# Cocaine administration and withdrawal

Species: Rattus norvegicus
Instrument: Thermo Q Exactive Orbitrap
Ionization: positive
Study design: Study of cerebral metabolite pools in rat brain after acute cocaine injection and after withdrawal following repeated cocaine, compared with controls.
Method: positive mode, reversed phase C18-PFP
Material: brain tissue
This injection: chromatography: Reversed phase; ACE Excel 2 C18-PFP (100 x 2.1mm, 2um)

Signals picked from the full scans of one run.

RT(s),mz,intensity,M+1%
112,296.8,4.8e4,33
112,363.8,3.7e4,-
112,264.1,2.9e4,-
112,300.1,2.6e4,-
112,251.1,5.3e4,-
112,265.0,4.4e4,-
113,277.1,8.5e4,26
113,100.2,4.9e4,-
113,526.0,3.7e4,-
113,203.1,4.3e4,-
113,362.1,4.1e4,-
114,404.2,5.4e4,42
114,221.1,4.7e4,-
114,216.2,3.9e4,-
114,490.1,4.2e4,39
114,160.2,3.8e4,-
114,606.9,3.6e4,28
114,436.1,3.5e4,-
114,110.2,3.5e4,-
115,455.5,9.5e4,10
115,364.7,4.1e4,-
115,398.1,3.6e4,-
115,418.1,7.4e4,32
115,478.7,4.4e4,-
115,428.6,4.4e4,-
115,257.1,9.3e4,-
115,384.9,7.8e4,-
115,551.0,7.8e4,30
115,352.1,6.3e4,-
116,223.1,6.0e4,-
117,189.1,1.1e5,20
117,343.1,8.6e4,16
117,382.2,4.8e4,29
117,536.2,4.4e4,37
117,514.0,3.9e4,-
117,212.1,8.5e4,-
117,226.1,3.9e4,-
117,219.1,3.6e4,-
117,246.2,2.9e4,-
117,176.1,4.1e4,-
117,95.1,3.7e4,-
117,263.9,3.3e4,-
117,234.0,3.2e4,-
117,298.2,3.2e4,-
117,351.3,2.6e4,-
118,434.4,4.9e4,-
118,164.1,3.0e4,-
118,290.0,2.7e4,32
118,165.0,4.5e4,-
118,524.9,2.8e4,-
118,348.2,2.8e4,-
118,434.9,2.7e4,-
119,249.2,9.1e4,-
119,202.0,3.7e4,-
119,373.1,3.3e4,-
120,451.6,1.1e5,-
120,361.5,3.5e4,21
120,601.5,1.1e5,-
120,461.0,9.9e4,24
120,593.9,9.2e4,49
120,319.1,4.4e4,-
120,602.6,1.0e5,36
120,280.9,1.0e5,-
120,242.2,7.2e4,-
120,492.2,5.0e4,39
121,184.2,4.8e4,-
121,740.6,9.3e4,20
121,519.9,6.1e4,38
121,473.2,5.8e4,-
121,382.0,5.1e4,-
121,630.6,4.3e4,53
121,576.9,4.0e4,-
121,536.9,3.9e4,-
121,474.0,3.2e4,-
122,374.2,1.1e5,-
122,386.1,7.7e4,20
122,257.1,7.6e4,-
122,546.0,5.0e4,-
122,380.2,4.5e4,-
122,578.3,4.2e4,49
122,714.2,3.3e4,-
122,381.1,3.1e4,-
122,409.6,2.9e4,-
122,698.8,2.6e4,-
123,419.1,1.0e5,-
123,342.0,8.3e4,25
123,201.0,4.8e4,-
123,428.0,4.2e4,-
123,229.0,9.3e4,-
123,232.2,4.6e4,-
123,315.1,4.1e4,-
123,263.9,4.1e4,-
123,629.0,3.6e4,-
123,212.1,1.2e5,-
123,597.9,5.1e4,41
123,230.1,2.7e4,-
124,210.0,8.2e4,-
124,261.1,4.4e4,-
124,457.8,3.6e4,-
124,293.3,3.2e4,28
